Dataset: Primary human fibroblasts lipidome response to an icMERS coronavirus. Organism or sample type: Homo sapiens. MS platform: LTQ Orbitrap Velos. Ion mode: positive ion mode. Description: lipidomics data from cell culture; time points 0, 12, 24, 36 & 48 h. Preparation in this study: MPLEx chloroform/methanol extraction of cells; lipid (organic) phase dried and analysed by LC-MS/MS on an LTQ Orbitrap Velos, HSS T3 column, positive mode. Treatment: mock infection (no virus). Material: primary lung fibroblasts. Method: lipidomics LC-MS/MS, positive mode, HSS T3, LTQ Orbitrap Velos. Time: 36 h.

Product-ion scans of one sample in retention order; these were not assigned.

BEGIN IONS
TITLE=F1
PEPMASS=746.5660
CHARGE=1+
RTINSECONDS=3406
184.0212 92
184.9444 6
603.6835 10
604.6937 24
605.6444 100
END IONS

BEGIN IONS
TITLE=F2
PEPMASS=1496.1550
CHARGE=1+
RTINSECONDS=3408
734.7491 65
735.7360 92
736.7423 40
748.7297 9
749.7276 15
750.7642 6
760.7542 66
761.7375 100
762.7460 46
774.7925 10
775.8020 15
776.7505 7
918.8402 6
1437.2883 9
END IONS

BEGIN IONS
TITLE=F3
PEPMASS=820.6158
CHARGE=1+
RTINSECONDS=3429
183.9688 100
508.5410 2
637.6642 2
679.6753 26
761.6433 12
762.7661 4
END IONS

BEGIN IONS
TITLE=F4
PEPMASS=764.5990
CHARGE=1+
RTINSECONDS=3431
124.9998 3
184.0735 100
185.0770 39
186.0777 41
187.0814 8
END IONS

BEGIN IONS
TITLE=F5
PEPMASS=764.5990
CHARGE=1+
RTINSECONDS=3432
184.0287 100
185.0302 40
186.0387 45
187.0098 10
378.2994 9
387.3782 4
404.4172 3
623.6616 5
705.7513 6
746.7766 3
END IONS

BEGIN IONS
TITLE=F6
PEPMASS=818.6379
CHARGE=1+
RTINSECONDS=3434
183.9861 67
504.4167 4
508.5845 3
552.5403 4
633.6644 38
677.0708 6
677.7118 28
758.5810 5
759.6874 38
760.6971 100
775.6734 2
END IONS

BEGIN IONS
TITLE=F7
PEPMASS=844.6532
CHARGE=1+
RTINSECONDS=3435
184.0120 22
184.9513 2
504.4973 3
588.4864 2
657.7883 5
659.0158 6
659.7611 84
661.6717 3
703.7675 71
784.6644 8
785.6990 36
786.7576 100
787.5560 3
826.8978 4
END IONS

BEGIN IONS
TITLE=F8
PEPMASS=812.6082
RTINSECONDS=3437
184.0004 100
184.9956 21
185.9947 3
207.9810 3
627.6392 4
628.6470 2
725.6652 2
751.7554 3
752.6256 16
753.6206 4
END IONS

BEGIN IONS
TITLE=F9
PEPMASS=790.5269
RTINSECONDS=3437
120.9660 7
124.9997 4
164.0083 11
184.0734 100
185.0769 33
186.0777 25
187.0813 3
341.3050 4
627.5344 7
649.5168 25
747.4927 2
END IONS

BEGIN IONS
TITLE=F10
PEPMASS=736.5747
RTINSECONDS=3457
184.0733 100
185.0768 25
186.0776 11
736.5760 4
END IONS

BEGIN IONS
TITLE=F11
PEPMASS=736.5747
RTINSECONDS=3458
184.0573 100
185.0337 28
186.0325 11
END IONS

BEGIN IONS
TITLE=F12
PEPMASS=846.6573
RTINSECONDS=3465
183.9665 9
661.6700 41
663.6618 7
704.2911 2
705.6483 100
782.6877 4
787.5478 41
788.6119 16
808.7870 11
809.7954 3
810.8470 2
828.8182 2
END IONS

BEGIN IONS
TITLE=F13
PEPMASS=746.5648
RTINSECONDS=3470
184.0173 80
184.9592 5
577.7323 3
603.6436 8
604.6945 15
605.6503 100
683.2967 4
END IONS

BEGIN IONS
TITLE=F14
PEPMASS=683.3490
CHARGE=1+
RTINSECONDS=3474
291.3278 19
309.2716 99
340.0284 29
627.5479 2
664.0341 4
664.7936 5
666.2742 100
END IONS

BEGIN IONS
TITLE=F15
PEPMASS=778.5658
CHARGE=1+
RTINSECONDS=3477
294.3199 3
295.3370 2
385.2928 21
386.2955 36
387.2892 19
389.3402 18
390.3242 42
392.3171 77
393.3044 100
394.2999 42
637.6144 6
759.6829 16
760.6335 33
END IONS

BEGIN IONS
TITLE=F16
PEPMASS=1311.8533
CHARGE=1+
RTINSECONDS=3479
340.3454 30
604.8651 36
749.0146 39
760.8308 77
782.9523 24
786.8532 60
787.8381 26
928.9526 100
946.7980 26
998.9840 42
1030.0717 33
1053.9052 30
1090.9285 80
1293.9374 79
END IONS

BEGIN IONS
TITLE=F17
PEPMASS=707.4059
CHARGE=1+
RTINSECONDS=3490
184.0338 47
185.0493 3
322.0173 33
333.3725 25
351.3627 100
566.6626 2
688.7591 3
690.2903 49
END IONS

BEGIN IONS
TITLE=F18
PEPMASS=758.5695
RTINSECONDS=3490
184.0735 100
294.3157 15
617.5507 13
END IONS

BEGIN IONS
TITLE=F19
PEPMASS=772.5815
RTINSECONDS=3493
184.0259 32
184.9666 2
629.7698 9
630.7468 33
631.6992 100
END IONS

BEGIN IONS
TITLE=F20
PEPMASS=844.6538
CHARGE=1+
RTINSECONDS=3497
184.0538 11
658.8943 3
659.7134 100
660.5265 2
721.4815 5
784.8151 3
785.6995 11
786.7359 74
826.8030 2
END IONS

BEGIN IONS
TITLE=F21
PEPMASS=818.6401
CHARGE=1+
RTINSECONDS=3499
183.9930 40
504.4178 8
505.5092 3
552.4033 4
633.6656 100
664.6367 2
676.6097 6
677.6980 23
695.5871 3
758.5502 4
759.5922 25
760.6542 21
775.6365 21
800.7565 3
END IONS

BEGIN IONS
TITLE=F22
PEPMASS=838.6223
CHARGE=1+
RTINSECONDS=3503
183.9903 100
185.0199 22
186.0732 8
261.9956 3
391.2555 4
653.6850 11
715.5358 11
761.6817 3
778.9154 5
779.7288 8
791.6553 7
END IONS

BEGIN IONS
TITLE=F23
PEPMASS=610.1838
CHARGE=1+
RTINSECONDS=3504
149.0450 18
167.0556 3
221.0846 35
239.0952 13
266.9994 10
281.0515 21
285.0099 32
299.0621 19
326.9661 3
344.9772 6
355.0704 100
400.9852 17
415.0373 11
418.9956 7
END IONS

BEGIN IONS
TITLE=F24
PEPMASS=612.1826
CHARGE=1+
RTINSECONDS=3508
149.0449 23
221.0845 34
223.0809 14
239.0951 12
281.0511 15
283.0486 11
285.0098 25
287.0071 16
299.0617 14
355.0702 67
356.0706 44
357.0677 100
402.9826 17
417.0353 13
END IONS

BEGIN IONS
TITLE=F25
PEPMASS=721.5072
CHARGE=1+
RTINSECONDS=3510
183.9856 100
185.0885 15
186.0490 9
579.7674 6
580.6441 46
597.7345 9
599.6355 26
607.5203 7
662.8513 8
663.6703 57
702.9575 5
703.8812 13
704.8015 9
705.6594 5
END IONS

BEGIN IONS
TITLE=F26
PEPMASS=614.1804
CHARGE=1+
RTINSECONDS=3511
149.0450 66
151.0417 32
221.0845 54
223.0810 50
283.0485 44
285.0098 49
286.0102 41
287.0070 90
301.0594 43
357.0681 100
358.0681 45
359.0650 56
402.9828 31
404.9805 33
END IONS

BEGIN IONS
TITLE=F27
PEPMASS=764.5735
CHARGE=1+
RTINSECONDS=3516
102.1276 100
184.0735 32
185.0770 11
186.0779 10
236.2375 3
264.2686 11
387.2893 7
END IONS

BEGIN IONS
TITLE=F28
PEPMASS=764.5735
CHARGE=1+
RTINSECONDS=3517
184.0348 81
185.0246 32
186.0294 26
264.2785 29
378.2908 100
387.3257 33
579.6345 8
584.6079 51
586.7957 5
602.7014 19
623.7156 5
664.6226 9
665.6492 13
746.7005 13
END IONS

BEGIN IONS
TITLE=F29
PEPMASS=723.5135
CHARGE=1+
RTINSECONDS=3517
184.0300 4
398.4505 2
441.2238 2
577.6630 11
599.5553 100
607.4843 3
608.4805 5
625.5863 4
663.5222 31
664.5311 73
667.5820 2
680.6276 2
706.6433 2
END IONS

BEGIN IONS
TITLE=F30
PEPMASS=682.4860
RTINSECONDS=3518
264.7937 5
305.1906 5
441.4083 8
466.5652 5
541.6973 10
562.7081 14
567.4958 6
584.7302 10
622.5472 10
646.7471 8
650.5502 5
664.7532 52
665.5185 100
666.1627 8
END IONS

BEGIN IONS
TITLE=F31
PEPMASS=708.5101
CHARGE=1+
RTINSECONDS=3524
439.2038 5
440.2055 4
495.2674 29
496.2693 71
551.3301 29
552.3325 100
607.3906 10
608.3948 58
664.4564 13
END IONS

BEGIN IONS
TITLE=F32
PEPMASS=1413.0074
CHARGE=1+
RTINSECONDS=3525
760.9454 65
809.9222 15
1209.8458 22
1367.5579 100
1396.6538 66
END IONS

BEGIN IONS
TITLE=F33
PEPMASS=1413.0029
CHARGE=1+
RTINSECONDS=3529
447.4588 23
683.5107 26
741.7043 65
783.8521 44
1046.8845 27
1047.9482 51
1048.8745 24
1066.3033 73
1131.1661 100
1209.0680 22
1210.0800 35
1212.4077 23
1226.9916 30
1351.9789 44
END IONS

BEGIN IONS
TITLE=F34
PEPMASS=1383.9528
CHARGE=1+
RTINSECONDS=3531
624.9024 10
626.7384 9
721.9015 6
749.6718 5
812.3488 14
834.8230 7
859.7679 9
980.8546 13
1021.0906 100
1021.9967 67
1182.9983 45
1184.0127 46
1323.7803 16
1343.4141 9
END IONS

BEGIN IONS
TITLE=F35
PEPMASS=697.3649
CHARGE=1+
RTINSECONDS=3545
305.3395 17
322.7577 6
323.3875 100
340.0617 27
678.5281 3
679.2065 2
680.3423 69
END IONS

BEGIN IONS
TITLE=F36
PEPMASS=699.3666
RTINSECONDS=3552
139.0766 2
323.3438 100
324.3977 48
325.3708 55
340.1121 14
341.1616 11
342.0750 26
568.9452 2
679.7404 3
680.4935 8
681.6314 31
682.4993 98
END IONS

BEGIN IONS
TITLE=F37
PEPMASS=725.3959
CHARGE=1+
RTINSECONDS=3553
361.3397 17
362.3533 12
364.2504 41
365.2995 26
386.2256 9
578.6478 5
599.6332 6
600.5531 88
601.6140 50
627.5796 36
666.6902 62
681.5186 100
682.5508 62
707.6579 18
END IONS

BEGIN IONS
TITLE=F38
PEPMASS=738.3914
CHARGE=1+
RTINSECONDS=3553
95.0846 7
120.9656 13
146.9820 27
164.0085 29
173.8092 6
184.0732 100
185.0767 39
186.0776 35
238.0954 6
361.2737 21
575.5403 7
614.5177 12
652.4963 8
695.4999 24
END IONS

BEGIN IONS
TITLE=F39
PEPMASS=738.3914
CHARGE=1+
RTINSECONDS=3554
184.1021 20
185.1287 7
185.9837 7
361.3319 29
378.2867 100
482.4167 5
597.6465 16
613.7072 9
614.6199 43
615.4702 5
679.5480 28
695.6688 78
720.8239 16
721.6733 6
END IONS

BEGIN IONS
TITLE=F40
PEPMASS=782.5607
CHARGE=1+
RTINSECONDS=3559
124.9999 3
146.9819 39
184.0734 100
577.5189 20
578.5226 3
599.5007 27
600.5046 4
723.4937 7
782.5663 3
END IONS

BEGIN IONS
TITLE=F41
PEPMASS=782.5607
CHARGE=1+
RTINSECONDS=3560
183.9761 12
599.6215 21
641.6669 4
722.7775 6
723.5649 100
724.1879 3
END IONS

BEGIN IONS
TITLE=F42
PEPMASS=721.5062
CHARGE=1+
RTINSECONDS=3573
124.9997 4
184.0734 100
185.0769 21
186.0776 9
371.0467 39
580.5385 7
END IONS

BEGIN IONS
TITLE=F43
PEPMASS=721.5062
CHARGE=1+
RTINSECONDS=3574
184.0162 65
185.0267 13
186.0011 5
371.0825 100
579.6072 10
580.6698 82
597.6468 4
703.7175 2
END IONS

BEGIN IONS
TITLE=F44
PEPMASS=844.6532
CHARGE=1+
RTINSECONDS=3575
183.9656 13
659.6805 100
703.7911 8
721.6602 2
784.5655 4
785.6411 21
786.7228 21
801.7236 5
826.9016 3
END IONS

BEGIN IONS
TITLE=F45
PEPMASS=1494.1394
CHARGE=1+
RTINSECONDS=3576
605.6786 92
606.6946 100
607.6982 56
719.7507 5
732.8049 6
733.8851 9
734.7213 40
746.6653 43
747.7636 61
748.7874 48
760.8525 52
762.7062 6
774.8416 11
775.8500 7
END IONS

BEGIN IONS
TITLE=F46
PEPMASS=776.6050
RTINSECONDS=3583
184.0058 100
184.9876 26
186.0030 7
385.3415 6
392.3041 21
635.6483 3
651.7007 3
652.6754 7
732.5897 4
733.6520 13
758.6409 5
END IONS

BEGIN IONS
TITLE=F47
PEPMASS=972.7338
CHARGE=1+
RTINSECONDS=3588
612.8984 3
630.7869 60
631.5476 2
648.8052 10
810.7567 3
954.8752 100
END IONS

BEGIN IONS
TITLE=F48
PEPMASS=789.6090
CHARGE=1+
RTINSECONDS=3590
124.9998 6
167.9797 12
184.0734 100
185.0770 24
185.9902 7
186.0777 17
262.2530 8
264.2681 5
329.2427 6
441.2375 14
443.2521 6
506.2628 11
508.2776 4
747.4896 7
END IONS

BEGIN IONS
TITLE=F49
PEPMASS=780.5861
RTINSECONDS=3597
264.2602 3
387.3654 12
388.3488 21
389.3528 13
390.3422 17
391.4063 7
392.3873 50
393.3547 60
394.3475 27
599.7162 7
639.6736 100
721.6101 11
761.7453 5
762.7203 17
END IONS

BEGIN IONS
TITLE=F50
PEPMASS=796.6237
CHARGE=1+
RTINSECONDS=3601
184.0430 85
185.0114 4
613.6502 11
655.6699 100
737.5860 52
778.7181 2
END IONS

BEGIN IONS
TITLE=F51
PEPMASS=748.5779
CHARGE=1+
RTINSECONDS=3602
184.0161 31
605.6919 9
606.8063 21
607.6890 100
END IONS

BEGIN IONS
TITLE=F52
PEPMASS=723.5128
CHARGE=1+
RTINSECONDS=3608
124.9995 3
146.9818 20
184.0733 100
185.0769 31
186.0777 18
577.5180 7
598.5533 7
599.4958 5
599.5604 4
END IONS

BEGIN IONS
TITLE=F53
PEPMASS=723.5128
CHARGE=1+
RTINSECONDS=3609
184.0447 46
185.1177 13
186.0608 7
577.7427 5
598.6759 19
599.6338 100
625.7906 3
664.5655 8
665.7910 3
705.7502 8
706.5294 16
END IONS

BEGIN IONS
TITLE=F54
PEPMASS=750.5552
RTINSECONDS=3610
184.0422 100
185.0083 29
361.3883 19
364.3025 72
387.3683 28
390.4192 51
392.3936 21
607.6815 31
608.7556 17
609.6923 76
625.6609 21
626.6464 75
707.7076 27
732.7530 26
END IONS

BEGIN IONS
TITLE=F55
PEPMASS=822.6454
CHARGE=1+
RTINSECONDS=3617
183.9717 30
184.9216 3
639.6384 7
681.6763 100
763.6095 34
END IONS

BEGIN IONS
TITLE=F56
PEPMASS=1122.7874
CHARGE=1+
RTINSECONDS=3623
264.2415 4
600.8080 3
617.7560 2
618.6887 78
636.6438 13
780.7131 8
798.7802 5
942.8264 19
960.8369 15
1104.9286 100
END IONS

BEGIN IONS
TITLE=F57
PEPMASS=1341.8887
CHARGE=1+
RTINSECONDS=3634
633.7628 31
634.9196 22
779.7206 19
795.8511 16
797.6703 25
958.9933 25
973.8450 20
975.9470 27
1121.0959 20
1138.9740 26
1179.8920 23
1304.8593 25
1305.9741 24
1324.1017 100
END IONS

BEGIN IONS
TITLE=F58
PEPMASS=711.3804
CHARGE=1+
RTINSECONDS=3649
319.3760 21
336.3356 3
337.3661 100
340.0259 26
563.9058 2
564.6558 20
565.7512 5
586.6426 16
587.6257 5
666.6069 2
692.5938 4
694.2773 62
END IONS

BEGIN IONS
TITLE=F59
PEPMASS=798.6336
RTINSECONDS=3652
183.9906 100
184.9627 18
186.0287 4
614.6946 3
657.6420 34
738.6311 15
739.5689 12
755.6075 2
END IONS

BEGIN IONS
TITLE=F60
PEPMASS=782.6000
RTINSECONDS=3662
95.0853 4
146.9819 25
184.0735 66
294.3157 4
295.3188 5
389.3057 52
390.3089 100
391.3119 69
392.2924 13
393.2960 19
394.2987 10
577.5190 13
599.5004 28
723.4897 16
END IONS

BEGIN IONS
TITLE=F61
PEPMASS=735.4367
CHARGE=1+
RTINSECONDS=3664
95.0852 5
97.1009 3
109.1011 3
124.9996 6
146.9819 3
184.0733 100
185.0770 23
186.0776 10
294.3151 7
322.0142 4
END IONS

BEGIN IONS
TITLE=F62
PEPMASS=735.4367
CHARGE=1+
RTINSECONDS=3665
183.9709 100
184.9898 21
186.0668 6
322.0009 27
323.0778 8
361.3895 14
362.4095 29
379.4480 32
380.3821 91
589.7037 11
611.5651 13
612.6242 10
718.1806 10
719.3801 46
END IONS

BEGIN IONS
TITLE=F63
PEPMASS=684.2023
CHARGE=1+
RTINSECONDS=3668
149.0450 35
221.0846 49
223.0638 7
225.0432 36
239.0951 18
281.0514 19
285.0098 24
299.0620 17
341.0179 99
355.0704 76
359.0287 100
400.9849 16
429.0887 45
475.0036 8
END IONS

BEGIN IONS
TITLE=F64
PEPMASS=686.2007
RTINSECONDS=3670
221.0844 64
225.0433 43
341.0177 80
342.0183 45
343.0155 79
355.0703 75
356.0706 44
357.0677 81
359.0287 73
360.0289 46
361.0262 81
429.0884 52
430.0896 43
431.0872 100
END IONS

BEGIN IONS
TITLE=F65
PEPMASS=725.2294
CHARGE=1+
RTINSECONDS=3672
146.9819 91
184.0735 100
185.0771 56
186.0780 52
186.9566 5
187.0812 11
251.7891 6
327.9909 6
361.2719 8
542.4914 38
557.6255 6
579.5347 27
601.5070 13
666.4844 18
END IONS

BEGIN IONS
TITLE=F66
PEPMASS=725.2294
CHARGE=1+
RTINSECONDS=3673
184.0567 6
186.0374 5
361.2811 15
362.2827 7
364.2559 45
365.2867 21
579.5601 11
600.6878 31
601.6086 100
627.7281 21
666.5882 34
681.6190 10
706.5693 11
707.6202 19
END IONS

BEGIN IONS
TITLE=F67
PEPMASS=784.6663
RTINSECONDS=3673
146.9817 19
184.0733 100
264.2681 3
579.5342 9
601.5159 18
725.5065 11
END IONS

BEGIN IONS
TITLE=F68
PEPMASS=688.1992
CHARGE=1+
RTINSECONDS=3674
149.0449 49
221.0843 40
223.0807 38
341.0181 35
342.0186 32
343.0154 90
344.0157 44
345.0131 39
357.0678 70
359.0320 33
360.0291 38
361.0263 100
362.0262 36
363.0240 48
END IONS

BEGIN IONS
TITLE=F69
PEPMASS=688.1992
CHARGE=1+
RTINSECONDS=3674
343.0472 13
345.0961 9
355.1160 9
356.1842 7
357.1249 20
358.1487 7
359.1186 13
429.1364 17
430.1846 25
431.1367 100
432.1600 54
433.1517 88
670.9706 7
671.6919 55
END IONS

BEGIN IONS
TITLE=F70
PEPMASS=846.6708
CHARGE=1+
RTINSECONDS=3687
183.9498 17
464.4841 3
465.4037 2
659.7545 3
660.9670 7
661.6856 100
663.6725 2
705.7668 16
723.6850 5
786.6953 8
787.6332 54
788.7079 38
803.7226 14
828.8045 4
END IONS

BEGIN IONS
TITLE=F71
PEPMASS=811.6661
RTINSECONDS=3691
183.9927 57
627.6129 16
628.6255 11
751.6080 100
752.5794 60
793.7435 12
END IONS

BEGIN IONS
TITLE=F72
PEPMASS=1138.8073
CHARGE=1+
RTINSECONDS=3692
632.7316 14
633.7380 30
634.7399 28
650.8751 2
651.7926 3
652.7953 5
795.7329 2
796.8529 7
814.7512 3
957.9185 3
958.9330 12
975.8100 4
976.7890 11
1120.8864 100
END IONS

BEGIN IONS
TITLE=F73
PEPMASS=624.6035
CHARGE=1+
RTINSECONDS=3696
116.9840 5
149.0447 37
167.0558 5
207.0312 12
209.0132 6
221.0844 100
225.0429 65
239.0951 38
281.0507 26
283.2642 6
295.1024 35
297.2784 9
299.0617 32
369.1198 8
END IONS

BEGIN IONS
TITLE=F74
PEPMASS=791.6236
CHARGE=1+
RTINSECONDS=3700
124.9998 3
184.0734 100
185.0769 29
186.0776 17
END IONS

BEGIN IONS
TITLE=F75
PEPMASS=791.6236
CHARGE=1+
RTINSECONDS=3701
184.0093 100
185.0179 29
186.0067 14
747.6226 4
748.6927 3
END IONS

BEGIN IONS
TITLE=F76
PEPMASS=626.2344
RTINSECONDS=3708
149.0448 41
221.0844 100
222.0847 30
223.0808 42
225.0430 52
227.0395 22
239.0950 41
241.0918 18
281.0512 19
283.0483 16
295.1029 47
296.1036 23
297.1005 38
371.1199 24
END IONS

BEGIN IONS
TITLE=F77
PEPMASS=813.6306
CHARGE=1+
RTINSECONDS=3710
184.0173 100
185.0061 9
628.6771 5
629.7452 9
630.7905 3
672.7643 4
752.6679 10
753.7028 56
754.6568 18
794.9154 2
795.8112 6
END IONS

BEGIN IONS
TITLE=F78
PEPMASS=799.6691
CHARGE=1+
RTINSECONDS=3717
184.0444 100
185.0411 4
186.0700 2
657.8110 3
658.7321 20
739.6689 3
781.8005 18
END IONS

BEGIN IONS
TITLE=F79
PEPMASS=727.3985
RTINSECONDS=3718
333.3543 28
334.3627 15
335.3564 14
339.9978 16
341.0331 14
341.9903 23
351.3684 100
352.3954 50
353.3784 69
602.6492 6
667.4797 5
708.6467 7
709.6468 30
710.4238 73
END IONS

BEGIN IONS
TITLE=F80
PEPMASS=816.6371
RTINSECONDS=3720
184.0346 100
185.0268 22
186.0249 8
631.6989 3
757.6566 25
773.7708 3
798.8859 4
END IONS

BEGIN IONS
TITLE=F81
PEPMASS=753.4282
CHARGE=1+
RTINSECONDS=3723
361.2700 10
362.2996 9
364.2636 6
392.3320 46
393.3187 30
414.3691 12
612.6747 6
627.6519 7
628.6407 69
629.6789 24
709.6086 100
710.5932 49
734.6660 7
735.6243 10
END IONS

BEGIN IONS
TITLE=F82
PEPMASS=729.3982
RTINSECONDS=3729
342.1032 17
343.1760 14
352.3800 60
353.3981 94
354.2692 18
390.4291 10
391.4523 26
462.5480 11
585.6697 9
669.6713 17
670.5660 11
693.8482 10
711.9164 43
712.5309 100
END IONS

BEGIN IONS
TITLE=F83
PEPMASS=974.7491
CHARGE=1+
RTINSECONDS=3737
614.7338 4
632.7053 66
650.7373 10
794.8132 4
812.9224 3
956.8374 100
END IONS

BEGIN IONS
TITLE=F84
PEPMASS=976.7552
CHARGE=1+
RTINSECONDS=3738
616.7359 3
632.8487 12
633.7504 15
634.8009 31
651.8992 3
652.8282 10
811.9601 2
812.8937 2
814.9046 3
836.7616 2
917.3615 3
918.8433 3
958.8018 100
959.7908 3
END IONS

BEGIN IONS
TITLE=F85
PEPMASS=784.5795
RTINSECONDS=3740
184.0233 15
600.6565 3
601.6121 16
642.7139 3
643.7262 7
724.6880 17
725.6223 100
726.2905 3
END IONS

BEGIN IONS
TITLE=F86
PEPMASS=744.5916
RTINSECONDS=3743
184.0366 100
339.3184 4
378.3571 9
406.3480 17
504.4792 5
603.6468 72
684.5886 6
685.6980 15
726.7985 8
727.7537 2
END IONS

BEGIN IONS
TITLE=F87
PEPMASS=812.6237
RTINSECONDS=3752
184.0162 33
184.9406 2
627.6517 3
628.6591 16
629.6445 6
751.6945 9
752.6359 100
753.5977 33
793.7755 2
794.7823 3
END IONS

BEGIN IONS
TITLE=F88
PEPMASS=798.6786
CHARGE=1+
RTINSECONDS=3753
184.0213 100
185.0063 16
186.1341 5
613.7062 3
615.6793 5
618.7972 10
656.8046 5
657.7447 74
738.7783 8
739.6503 29
754.6614 4
755.6760 12
779.8245 2
780.8349 43
END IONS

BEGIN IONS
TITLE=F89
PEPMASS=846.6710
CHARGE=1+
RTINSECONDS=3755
183.9654 7
661.6557 100
705.7004 3
786.8461 7
787.6572 30
788.6998 11
803.6696 4
828.8774 3
END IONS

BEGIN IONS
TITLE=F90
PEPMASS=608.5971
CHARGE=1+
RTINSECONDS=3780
352.4091 3
495.4243 2
548.7524 3
551.4470 4
552.4370 32
563.7260 2
573.7427 2
590.6817 100
591.5972 33
592.5381 3
END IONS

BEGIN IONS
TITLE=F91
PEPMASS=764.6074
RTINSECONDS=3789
183.9976 100
185.0365 29
185.9827 10
294.3041 7
579.6467 5
623.7592 3
639.7242 5
640.6794 9
746.9379 3
END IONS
